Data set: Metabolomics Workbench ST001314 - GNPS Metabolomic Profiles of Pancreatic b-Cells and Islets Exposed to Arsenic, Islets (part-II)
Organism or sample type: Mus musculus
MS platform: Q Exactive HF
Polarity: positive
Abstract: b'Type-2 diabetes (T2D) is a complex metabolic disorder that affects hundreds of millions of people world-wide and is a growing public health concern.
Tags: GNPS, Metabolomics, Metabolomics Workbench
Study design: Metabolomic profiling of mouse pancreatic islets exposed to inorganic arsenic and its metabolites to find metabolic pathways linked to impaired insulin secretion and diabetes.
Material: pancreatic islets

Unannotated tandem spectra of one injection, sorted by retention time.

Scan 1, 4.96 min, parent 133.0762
[133.0760,100]  [104.9634,18]  [90.9476,12]  [56.9424,12]  [74.9528,9]  [72.9368,9]
[118.9418,8]  [88.9685,6]  [86.9923,4]  [119.0186,4]  [68.9819,4]  [86.9526,4]
[102.9473,4]  [122.9738,4]  [105.0030,3]  [88.0212,2]  [88.9322,1]  [101.0083,1]
[88.0756,1]  [98.9867,1]

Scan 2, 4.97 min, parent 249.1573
[249.1568,100]  [234.9513,17]  [204.9841,10]  [220.9062,9]  [203.0233,8]  [205.9842,8]
[234.9991,6]  [84.9593,5]  [186.9733,4]  [93.0857,3]  [192.9104,3]  [143.1297,3]
[216.9851,3]  [174.9007,3]  [235.9970,3]  [221.0325,3]  [187.9726,3]  [185.0117,3]
[210.9197,2]  [238.9139,2]  [218.9576,2]  [202.8944,2]  [190.9685,2]  [189.0093,1]
[51.0370,1]  [84.9467,1]

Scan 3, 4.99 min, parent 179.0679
[179.0648,100]  [104.9633,29]  [90.9478,26]  [132.9554,23]  [150.9678,23]  [84.9597,21]
[118.9429,18]  [119.0183,17]  [136.9542,16]  [72.9370,12]  [122.9729,11]  [103.9393,10]
[159.0129,10]  [147.9653,9]  [86.9549,9]  [74.9526,8]  [164.9483,7]  [147.0181,7]
[146.9944,6]  [132.9989,6]  [137.0297,6]  [121.9493,6]  [102.9701,5]  [88.9523,5]
[164.9784,5]  [108.9582,4]  [151.0074,4]  [165.0069,4]  [105.9558,4]  [146.9711,4]
[134.0960,4]  [56.9422,4]  [119.0013,4]  [116.9621,4]  [160.9612,4]  [148.0398,4]

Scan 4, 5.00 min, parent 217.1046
[217.1044,100]  [203.0166,57]  [185.0067,21]  [189.0009,13]  [202.9646,8]  [173.0051,8]
[199.0220,6]  [84.9592,5]  [80.9479,4]  [186.9670,4]  [155.0713,3]  [188.9211,3]
[154.9954,3]  [187.0207,3]  [170.9905,2]  [189.0380,2]

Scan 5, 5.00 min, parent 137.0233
[84.9596,100]  [74.0964,74]  [88.9525,51]  [102.9702,20]  [111.0233,16]  [114.0892,12]
[106.9629,12]  [120.9804,6]  [96.0785,6]  [125.0390,6]  [90.9528,5]  [97.0647,4]

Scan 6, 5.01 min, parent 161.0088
[159.0133,100]  [146.9937,87]  [115.0145,49]  [161.0105,46]  [129.0308,45]  [96.9378,40]
[132.9590,39]  [114.9488,31]  [146.9731,26]  [127.0345,23]  [116.9651,20]  [132.9785,16]
[147.0221,15]  [130.9820,15]  [103.9389,13]  [92.9495,11]  [80.9452,11]  [84.9597,11]
[98.9581,11]  [121.9505,10]  [133.0658,10]  [144.9984,10]  [133.0261,10]  [88.0213,9]
[131.9530,9]  [118.9611,9]  [113.0187,7]  [119.0178,6]  [116.0531,5]  [102.9477,5]
[53.9392,5]  [144.9787,5]  [137.0412,5]  [128.9646,5]  [156.9987,5]  [114.9669,5]

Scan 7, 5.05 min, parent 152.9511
[113.0187,100]  [141.0129,55]  [99.0031,11]  [123.0026,8]  [90.9030,7]  [140.9404,6]
[86.9540,6]  [104.9632,6]  [84.9596,5]  [95.0082,5]  [127.0344,5]

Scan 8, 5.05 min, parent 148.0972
[84.9596,100]  [102.9701,17]  [111.0232,5]  [120.9805,5]  [125.0023,4]

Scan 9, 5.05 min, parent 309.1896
[309.1934,100]  [218.8671,36]  [263.9061,26]  [277.9192,18]  [294.9186,14]  [261.8894,11]
[219.8685,11]  [234.8984,8]  [220.8823,8]  [295.9270,7]  [262.9316,7]  [84.9599,5]
[248.9044,5]  [226.8902,5]  [281.9162,5]  [208.8834,5]  [128.1593,4]  [90.9768,4]

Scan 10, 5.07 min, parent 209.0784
[84.9597,100]  [209.0785,65]  [163.0026,44]  [144.9910,19]  [102.9702,16]  [98.9871,10]
[192.0970,7]  [177.0089,7]  [149.0121,6]  [181.0089,5]  [163.9774,5]  [116.9977,5]
[145.9662,5]  [131.0014,4]

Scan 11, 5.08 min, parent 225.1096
[225.1111,100]  [84.9595,12]  [210.9524,11]  [178.9665,7]  [160.9540,5]  [132.9024,3]

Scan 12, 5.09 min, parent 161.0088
[159.0135,100]  [146.9939,92]  [115.0145,60]  [129.0302,55]  [132.9592,52]  [161.0101,44]
[96.9377,41]  [114.9482,32]  [146.9733,31]  [116.9658,28]  [127.0348,24]  [132.9785,19]
[130.9819,16]  [147.0213,16]  [103.9397,14]  [92.9500,13]  [144.9984,13]  [98.9593,13]
[88.0216,13]  [80.9447,12]  [133.0255,11]  [84.9597,11]  [131.9534,10]  [133.0655,10]
[113.0190,9]  [144.9767,8]  [121.9502,8]  [118.9608,8]  [116.0534,8]  [119.0177,7]
[128.9638,6]  [119.0329,6]  [129.0525,6]  [137.0408,4]  [119.0862,4]  [101.0606,4]

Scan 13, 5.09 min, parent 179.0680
[179.0646,100]  [104.9634,28]  [84.9597,28]  [90.9477,26]  [132.9553,26]  [150.9689,25]
[136.9529,23]  [119.0183,22]  [118.9428,21]  [72.9372,13]  [122.9743,12]  [159.0128,12]
[147.0204,10]  [103.9394,10]  [147.9656,9]  [165.0050,9]  [164.9492,9]  [74.9524,8]
[146.9943,8]  [86.9548,7]  [102.9691,6]  [132.9980,6]  [88.9523,6]  [151.0067,5]
[137.0292,5]  [146.9719,5]  [105.0030,5]  [116.9625,4]  [124.9759,4]  [121.9505,4]
[105.0339,4]  [101.0076,4]  [56.9430,4]  [70.9417,4]  [164.9772,4]  [88.9674,4]

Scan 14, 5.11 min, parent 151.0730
[104.9633,100]  [119.0188,43]  [88.9683,25]  [90.9477,23]  [122.9738,21]  [86.9541,21]
[72.9371,19]  [74.9527,13]  [118.9790,12]  [102.9476,12]  [101.0083,11]  [56.9424,11]
[118.9426,10]  [84.9597,10]  [136.9895,8]  [86.9925,8]  [68.9822,7]  [86.9643,7]
[137.0287,6]  [132.9584,5]  [105.0032,5]  [88.9315,4]

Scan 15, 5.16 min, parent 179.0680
[179.0646,100]  [90.9476,27]  [84.9599,26]  [132.9558,24]  [104.9631,23]  [150.9682,22]
[119.0186,20]  [136.9532,19]  [118.9431,18]  [159.0125,13]  [122.9743,13]  [147.0181,11]
[72.9369,11]  [147.9645,10]  [74.9525,9]  [146.9948,9]  [86.9549,9]  [132.9991,7]
[151.0083,7]  [164.9489,7]  [121.9494,7]  [146.9716,7]  [133.9789,6]  [165.9759,6]
[103.9396,6]  [102.9697,6]  [108.9572,6]  [160.9632,5]  [105.9548,5]  [56.9423,5]
[101.0079,5]  [88.9525,5]  [165.0066,5]  [102.9467,5]  [88.9679,5]  [164.0416,5]

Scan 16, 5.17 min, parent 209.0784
[84.9596,100]  [209.0780,61]  [163.0027,46]  [144.9940,19]  [102.9697,16]  [98.9871,10]
[149.0132,9]  [192.0969,8]  [177.0097,7]  [116.9967,6]  [145.9667,6]  [163.9771,6]
[181.0081,6]  [131.0015,4]

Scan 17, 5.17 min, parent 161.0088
[159.0132,100]  [146.9940,89]  [115.0145,62]  [161.0097,47]  [129.0307,46]  [96.9376,45]
[132.9594,43]  [146.9732,29]  [114.9483,28]  [116.9652,27]  [127.0343,25]  [130.9821,16]
[132.9785,15]  [147.0218,14]  [92.9496,12]  [144.9993,12]  [80.9453,12]  [84.9601,11]
[88.0217,10]  [98.9578,10]  [121.9506,9]  [133.0262,9]  [133.0659,9]  [103.9397,9]
[118.9613,8]  [113.0192,8]  [119.0321,8]  [116.0537,8]  [131.9531,7]  [102.9488,7]
[144.9774,6]  [156.9980,6]  [128.9649,6]  [105.0706,5]  [119.0855,4]  [147.9952,4]

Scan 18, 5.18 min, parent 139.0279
[84.9597,100]  [74.0965,81]  [88.9524,53]  [102.9701,21]  [111.0229,16]  [114.0893,15]
[125.0392,7]  [106.9636,6]  [97.0647,5]  [120.9803,5]  [96.0784,5]

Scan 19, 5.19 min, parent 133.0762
[133.0760,100]  [104.9631,41]  [90.9475,30]  [56.9424,26]  [72.9370,18]  [74.9529,16]
[118.9430,15]  [119.0189,12]  [86.9925,12]  [68.9821,9]  [102.9475,9]  [88.9683,9]
[122.9738,8]  [105.0034,7]  [86.9529,7]  [101.0077,5]  [88.0211,4]  [88.9322,3]
[88.0758,3]  [108.9573,3]  [106.9419,2]  [96.0355,2]

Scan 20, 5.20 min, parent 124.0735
[111.0231,100]  [97.0074,18]  [88.9522,11]  [93.0126,10]  [96.0442,8]  [97.0637,6]
[78.9970,4]

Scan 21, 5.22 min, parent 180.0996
[84.9596,100]  [102.9701,17]  [134.9963,11]  [116.9857,7]  [120.9804,5]  [139.0179,5]

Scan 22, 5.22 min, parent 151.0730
[104.9634,100]  [119.0190,48]  [90.9477,29]  [122.9740,25]  [86.9543,20]  [72.9371,20]
[88.9684,19]  [102.9477,13]  [118.9789,13]  [136.9898,11]  [74.9527,11]  [56.9424,10]
[101.0083,10]  [84.9598,10]  [86.9927,8]  [137.0288,8]  [118.9433,8]  [68.9821,7]
[105.0034,7]  [86.9645,6]  [132.9579,5]  [136.9535,4]  [88.9323,4]

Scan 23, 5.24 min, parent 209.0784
[84.9596,100]  [209.0783,63]  [163.0023,45]  [144.9939,18]  [102.9702,16]  [149.0118,7]
[177.0089,7]  [98.9865,7]  [145.9667,6]  [163.9779,6]  [181.0092,5]  [116.9970,5]
[192.1004,5]  [131.0018,4]

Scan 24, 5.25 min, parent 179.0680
[179.0642,100]  [84.9598,37]  [104.9632,31]  [90.9479,29]  [132.9551,25]  [119.0180,20]
[150.9674,18]  [136.9525,18]  [118.9432,15]  [159.0128,15]  [122.9729,14]  [103.9394,13]
[72.9369,13]  [147.9651,13]  [146.9940,11]  [147.0185,10]  [121.9494,9]  [86.9546,9]
[132.9986,9]  [74.9523,8]  [88.9521,8]  [120.0800,8]  [137.0282,7]  [146.9716,7]
[164.9505,7]  [124.9735,6]  [119.0862,6]  [102.9704,6]  [116.9622,6]  [165.9758,6]
[151.0090,5]  [164.0390,5]  [105.0032,5]  [165.0074,5]  [164.9804,5]  [88.9320,5]

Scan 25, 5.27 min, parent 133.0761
[133.0761,100]  [104.9634,48]  [90.9476,33]  [56.9424,30]  [74.9529,22]  [72.9370,22]
[118.9424,19]  [86.9930,15]  [119.0182,14]  [68.9820,12]  [88.9680,11]  [122.9736,10]
[105.0034,10]  [102.9479,10]  [86.9526,7]  [88.9321,5]  [88.0756,4]  [88.0214,4]
[101.0080,4]  [91.0221,3]  [50.9799,3]  [90.1005,3]

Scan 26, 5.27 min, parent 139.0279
[84.9596,100]  [74.0964,89]  [88.9525,63]  [102.9697,23]  [111.0230,18]  [114.0891,17]
[106.9632,12]  [120.9809,7]  [125.0397,7]  [96.0785,6]  [111.0803,4]  [112.9664,4]

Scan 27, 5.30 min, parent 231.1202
[231.1215,100]  [198.9859,16]  [183.9111,12]  [217.0340,12]  [203.0198,7]  [84.9600,7]
[217.9541,7]  [184.9692,6]  [199.0233,5]  [201.9230,5]  [188.9256,3]  [168.9757,3]
[185.0060,3]  [187.0215,3]  [164.9843,2]  [199.9465,2]  [173.0080,2]  [203.9381,2]
[144.9978,2]  [199.0979,2]  [169.0104,2]  [199.9855,2]  [170.9176,2]  [171.0128,2]
[219.9323,2]  [213.9586,2]  [213.0012,2]  [185.9288,2]  [174.9842,2]  [88.0881,1]
[203.0555,1]  [55.0660,1]

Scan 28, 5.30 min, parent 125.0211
[111.0232,100]  [97.0076,21]  [93.0130,11]  [88.9527,10]  [97.0640,5]  [78.9971,5]

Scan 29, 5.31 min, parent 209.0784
[84.9597,100]  [209.0783,72]  [163.0027,43]  [144.9935,18]  [102.9705,14]  [98.9863,9]
[149.0126,8]  [177.0077,6]  [145.9673,6]  [163.9769,5]  [116.9968,5]  [181.0080,5]

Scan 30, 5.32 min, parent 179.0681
[179.0644,100]  [84.9598,30]  [104.9632,26]  [90.9475,25]  [119.0184,24]  [132.9554,23]
[150.9683,22]  [118.9425,19]  [136.9526,16]  [72.9369,12]  [159.0142,12]  [103.9391,11]
[122.9739,11]  [147.0189,10]  [132.9984,10]  [86.9543,9]  [146.9937,9]  [147.9666,8]
[121.9498,6]  [74.9529,6]  [164.9470,6]  [164.9792,6]  [88.9525,6]  [116.9624,6]
[108.9581,6]  [165.0072,6]  [133.9784,5]  [146.9709,5]  [119.0857,5]  [151.0091,5]
[105.0030,4]  [119.0011,4]  [137.0306,4]  [160.9621,4]  [88.9682,4]  [123.9652,4]
